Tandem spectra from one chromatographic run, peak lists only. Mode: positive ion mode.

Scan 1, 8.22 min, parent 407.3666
M/Z, Abund
87.0424, 5322
115.0724, 10000
161.1339, 4863
184.8912, 5596
205.1075, 5415
221.1420, 6240
289.2136, 4678
365.2026, 6880
405.2537, 4678
407.3674, 5322

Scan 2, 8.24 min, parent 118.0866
M/Z, Abund
91.0396, 966
118.0865, 10000

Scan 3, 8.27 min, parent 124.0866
M/Z, Abund
123.0847, 2181
124.0349, 5181
124.0863, 10000

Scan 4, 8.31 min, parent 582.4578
M/Z, Abund
177.1091, 2646
183.1118, 2898
232.1399, 3276
265.2198, 2563
311.8590, 2732
356.0650, 2522
440.9314, 3025
449.4628, 3066
580.4240, 2605
582.4627, 10000

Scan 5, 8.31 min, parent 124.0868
M/Z, Abund
108.4242, 222
124.0866, 10000

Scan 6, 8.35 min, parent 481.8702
M/Z, Abund
115.1115, 7070
117.0901, 6597
155.1099, 3560
173.1516, 10000
175.1334, 5811
231.1927, 6021
233.1705, 4189
290.2222, 3508
350.2816, 3298
463.3937, 6284

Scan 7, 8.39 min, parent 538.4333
M/Z, Abund
194.0219, 2101
208.9264, 2477
221.1897, 1881
277.1815, 1975
310.2744, 2225
377.3340, 3135
466.7885, 2037
493.4218, 2163
521.4554, 3606
538.4305, 10000

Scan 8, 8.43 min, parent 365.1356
M/Z, Abund
147.1124, 3130
150.0346, 3926
151.1030, 4663
163.0729, 3987
208.8659, 3496
246.9247, 3130
253.0853, 3130
277.0788, 3557
317.2781, 3682
365.1320, 10000

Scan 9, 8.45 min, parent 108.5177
M/Z, Abund
98.0133, 10000
98.5106, 4521
99.5095, 5479
100.5076, 5654
108.5194, 5566

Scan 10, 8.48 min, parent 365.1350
M/Z, Abund
99.1192, 3350
170.1546, 2549
184.8887, 2150
185.8875, 2300
191.1470, 2450
226.9504, 2800
254.8689, 2600
346.0531, 3049
363.4096, 2100
365.1369, 10000

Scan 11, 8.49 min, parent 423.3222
M/Z, Abund
83.0842, 4094
95.0859, 4697
156.9873, 4832
182.9718, 4229
311.1431, 4563
377.2270, 8457
379.2101, 5435
395.2308, 5034
417.8606, 5103
423.3174, 10000

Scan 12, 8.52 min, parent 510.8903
M/Z, Abund
80.9490, 3181
115.1110, 6182
117.0925, 10000
173.1527, 7861
175.1344, 3501
175.8887, 4092
231.1921, 4272
247.1899, 3228
261.2072, 3181
395.2593, 3318

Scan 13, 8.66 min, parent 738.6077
M/Z, Abund
145.1229, 10000
217.1841, 3738
289.2378, 5625
324.2994, 2524
361.2959, 4478
433.3510, 2424
532.0503, 2661
721.5795, 5322
722.5926, 5591
738.6107, 2930

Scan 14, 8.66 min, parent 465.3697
M/Z, Abund
82.9901, 3999
127.1473, 3394
149.0594, 5698
163.0780, 3940
211.0984, 4060
281.2462, 6606
393.3297, 4304
449.3491, 3455
463.3608, 9878
465.3714, 10000

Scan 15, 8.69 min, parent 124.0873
M/Z, Abund
123.1268, 2142
123.9643, 2095
124.0351, 2761
124.0870, 10000
124.1126, 2333

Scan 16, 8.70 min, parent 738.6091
M/Z, Abund
114.0640, 1708
145.1223, 10000
146.1250, 3477
217.1804, 2037
289.2406, 1708
361.2952, 3477
433.3528, 1852
505.4102, 1729
721.5809, 3435
738.6185, 3210

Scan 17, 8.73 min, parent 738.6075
M/Z, Abund
121.1012, 1685
145.1216, 10000
289.2405, 3342
358.2097, 1605
376.1076, 1500
433.3469, 1737
503.2816, 1578
609.3528, 1578
735.6272, 1578
738.6015, 2368

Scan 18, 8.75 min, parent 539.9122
M/Z, Abund
115.1120, 10000
116.1154, 2131
117.0898, 9180
173.1519, 8994
175.1324, 2061
186.8860, 1943
231.1960, 5435
232.1941, 2671
290.2267, 1943
347.2816, 2178

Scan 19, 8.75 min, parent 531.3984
M/Z, Abund
115.1095, 10000
175.1333, 4802
243.1745, 4211
251.0997, 4670
313.2187, 4736
354.7341, 5527
448.7123, 4473
456.7871, 4277
458.7138, 4473
529.3917, 4343

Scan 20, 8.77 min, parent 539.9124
M/Z, Abund
115.1115, 10000
117.0920, 4543
173.1531, 9844
174.1522, 4070
175.1329, 5361
203.1650, 3879
214.1578, 2617
233.1750, 2966
243.1810, 2617
309.2210, 2966

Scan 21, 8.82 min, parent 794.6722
M/Z, Abund
149.1347, 2000
255.2288, 5396
283.2601, 7871
284.2684, 2634
353.2267, 2031
359.2939, 2476
555.7808, 2666
660.7816, 2222
791.5741, 2031
794.6685, 10000

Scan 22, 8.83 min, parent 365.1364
M/Z, Abund
80.9490, 2517
135.0629, 2195
147.1169, 1979
184.8928, 3777
241.2099, 1763
243.2054, 2123
347.2704, 2374
363.2917, 1907
363.3182, 2302
365.1358, 10000

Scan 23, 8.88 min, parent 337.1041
M/Z, Abund
100.0833, 2289
140.0688, 2732
142.9538, 3333
151.0956, 1968
164.1662, 2610
242.8430, 2249
268.9654, 2852
277.0355, 2771
313.1765, 2048
337.1071, 10000

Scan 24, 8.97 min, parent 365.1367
M/Z, Abund
140.0643, 2130
151.0909, 2174
158.9588, 2522
226.9557, 3435
252.8790, 3218
298.7887, 2130
317.9904, 3000
348.3575, 2261
363.3077, 2043
365.1352, 10000

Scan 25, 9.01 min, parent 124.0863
M/Z, Abund
84.0565, 1661
124.0867, 10000

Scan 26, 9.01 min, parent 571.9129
M/Z, Abund
115.0762, 3721
115.1117, 10000
117.0916, 2725
140.0688, 2690
173.1535, 5483
175.1315, 3157
231.1918, 4717
243.1761, 4021
269.7355, 3589
277.2209, 2590

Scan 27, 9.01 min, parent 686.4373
M/Z, Abund
168.1071, 1656
203.8939, 1685
289.1091, 1795
385.1444, 1740
394.7975, 1740
422.8044, 1768
498.2713, 1795
530.7943, 1795
671.5984, 1630
686.4410, 10000

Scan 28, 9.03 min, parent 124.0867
M/Z, Abund
93.0365, 1133
107.0643, 1158
124.0852, 10000

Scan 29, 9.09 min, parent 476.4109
M/Z, Abund
89.0618, 6143
90.9772, 6841
125.0998, 10000
143.1078, 9824
147.1141, 5879
169.1190, 5703
246.2068, 6313
259.2387, 5439
291.2766, 5439
476.4050, 6841

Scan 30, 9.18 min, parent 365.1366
M/Z, Abund
184.8870, 4500
216.1247, 3562
226.9575, 4751
252.8828, 4250
253.8796, 2876
298.9877, 3313
319.2924, 3000
320.9392, 4250
347.2893, 3188
365.1340, 10000

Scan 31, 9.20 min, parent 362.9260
M/Z, Abund
90.9800, 2610
156.1415, 6304
158.9651, 2500
162.9078, 2500
199.0771, 3640
226.9519, 10000
251.8975, 2554
258.8577, 2935
295.0819, 2391
361.0260, 2610

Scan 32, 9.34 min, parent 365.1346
M/Z, Abund
182.8939, 4268
199.9589, 2500
202.0841, 2195
226.9550, 3599
228.8772, 2744
296.8638, 2012
335.7433, 4451
347.2894, 4207
351.2386, 3660
365.1371, 10000

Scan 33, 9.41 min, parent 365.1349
M/Z, Abund
80.9482, 3103
89.0571, 2815
90.9801, 3162
151.0933, 3506
184.8881, 2988
226.9560, 3621
242.8465, 2988
296.9359, 3965
348.2572, 3162
365.1325, 10000

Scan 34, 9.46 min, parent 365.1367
M/Z, Abund
82.9465, 3235
139.0800, 4587
158.9736, 3293
169.1240, 3530
184.8891, 3589
226.9499, 5884
239.0598, 3411
298.8637, 3472
363.1782, 3589
365.1363, 10000

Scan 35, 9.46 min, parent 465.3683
M/Z, Abund
90.9781, 9351
158.9710, 6113
164.9184, 5034
226.9515, 7412
238.9031, 5542
239.1500, 4604
252.8869, 4531
284.8179, 6113
297.1787, 5322
465.3687, 10000

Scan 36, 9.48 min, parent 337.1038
M/Z, Abund
97.0990, 4158
135.0008, 3157
185.8903, 2053
191.9395, 4263
243.1284, 2158
253.1676, 2842
312.8709, 2578
319.2853, 2158
335.1754, 2737
337.1074, 10000

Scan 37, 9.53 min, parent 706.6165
M/Z, Abund
157.1218, 2566
224.1708, 2367
269.2444, 3467
283.2612, 10000
284.2661, 6665
390.7670, 3999
465.3459, 2566
535.8625, 2200
704.5978, 3501
706.6193, 8867

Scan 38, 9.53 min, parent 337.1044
M/Z, Abund
156.9150, 3711
185.8874, 3635
200.9552, 5684
243.1592, 5078
252.8797, 3940
264.9962, 2727
271.1347, 3257
319.2853, 2878
335.1715, 1136
337.1040, 10000

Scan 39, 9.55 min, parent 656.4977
M/Z, Abund
115.1107, 8931
117.0897, 4556
173.1504, 10000
231.1933, 5322
233.1712, 3640
255.1515, 2661
269.7218, 5259
281.2460, 2661
561.3935, 2751
656.4886, 2998

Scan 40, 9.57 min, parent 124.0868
M/Z, Abund
114.1531, 103
124.0855, 10000

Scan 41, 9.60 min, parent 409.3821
M/Z, Abund
95.0859, 3550
147.1002, 3550
148.1158, 3845
151.1518, 5029
161.1355, 3608
172.1131, 3550
187.1445, 3669
189.1650, 3906
391.3292, 5327
409.3796, 10000

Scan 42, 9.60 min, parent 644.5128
M/Z, Abund
117.0901, 1877
193.1945, 1283
284.8188, 1561
299.2490, 1449
306.8897, 1431
362.9284, 1412
629.3896, 1376
641.4850, 1784
641.9547, 1524
644.5171, 10000

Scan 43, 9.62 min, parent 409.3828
M/Z, Abund
95.0839, 2157
107.9671, 1866
109.0987, 1953
163.1540, 2128
177.1636, 3264
179.1732, 1953
226.9503, 1895
259.2512, 1924
327.2996, 3062
409.3817, 10000

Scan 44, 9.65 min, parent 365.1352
M/Z, Abund
80.9437, 1801
90.9761, 2299
158.9646, 6055
184.8927, 3909
200.9523, 2184
225.1093, 2338
226.9520, 3103
226.9833, 1992
320.3375, 2490
365.1400, 10000

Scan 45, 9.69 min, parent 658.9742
M/Z, Abund
115.1111, 10000
117.0908, 7319
173.1508, 6665
214.1536, 7441
231.1974, 6787
269.2451, 5000
301.2227, 4524
347.2041, 4404
656.0181, 5894
656.4973, 4941

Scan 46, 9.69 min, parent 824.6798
M/Z, Abund
98.1045, 2585
108.0829, 2700
255.2302, 10000
269.2442, 4829
269.2916, 2625
283.2602, 3459
473.2007, 3347
484.7997, 2812
822.6508, 2812
824.6680, 5781

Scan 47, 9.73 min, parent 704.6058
M/Z, Abund
125.9733, 2152
219.2139, 2152
244.1402, 2089
256.1212, 2247
264.8349, 2341
281.2465, 9683
281.2913, 2659
282.2569, 4746
307.2634, 2532
704.6030, 10000

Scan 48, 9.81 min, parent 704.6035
M/Z, Abund
225.0675, 2289
226.9473, 3591
261.0724, 2676
281.2481, 2360
336.8659, 2922
587.6344, 2394
657.2710, 2500
701.5569, 5425
702.5604, 3591
704.6044, 10000

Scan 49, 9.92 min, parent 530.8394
M/Z, Abund
223.9569, 2188
225.1335, 2930
226.9536, 10000
269.1062, 2227
270.9813, 2188
275.1400, 2109
352.8019, 2070
394.8868, 2539
416.8378, 1992
446.8078, 2227

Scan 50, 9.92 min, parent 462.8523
M/Z, Abund
85.1006, 3691
90.9762, 3757
158.9621, 10000
183.2092, 3489
184.2111, 4429
200.9543, 3489
226.9544, 8857
233.1832, 3154
349.9214, 3289
461.3286, 4363

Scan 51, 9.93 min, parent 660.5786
M/Z, Abund
172.1183, 6919
184.8863, 10000
226.9523, 4521
281.2468, 7466
283.2634, 8218
320.8621, 9180
328.2532, 4453
362.9300, 4658
451.8350, 5000
660.5778, 5957

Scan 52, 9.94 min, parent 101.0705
M/Z, Abund
89.0008, 1148
101.0709, 10000

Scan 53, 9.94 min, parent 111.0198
M/Z, Abund
94.9135, 1016
106.0137, 10000

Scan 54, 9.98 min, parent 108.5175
M/Z, Abund
78.0001, 1936
87.0037, 4746
88.0225, 1659
90.9491, 3064
96.0099, 1521
97.0112, 1866
97.0303, 1936
98.0141, 10000
106.0110, 1705
106.0361, 1613

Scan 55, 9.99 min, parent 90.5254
M/Z, Abund
78.9485, 714
79.0177, 3794
80.9829, 346
87.0016, 726
88.0223, 10000
88.9182, 279

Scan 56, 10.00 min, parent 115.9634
M/Z, Abund
97.9528, 9213
102.0197, 9868
102.9454, 5528
104.0070, 10000
106.0197, 6843
110.9515, 5924
113.9639, 5660
115.9624, 7239

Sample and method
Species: Homo sapiens
Mass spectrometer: maXis
Treatment: personal products resumed
Method: C18 positive ESI, maXis Q-TOF
Clinical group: healthy
Time: week 9
Material: skin swab, Arm
Data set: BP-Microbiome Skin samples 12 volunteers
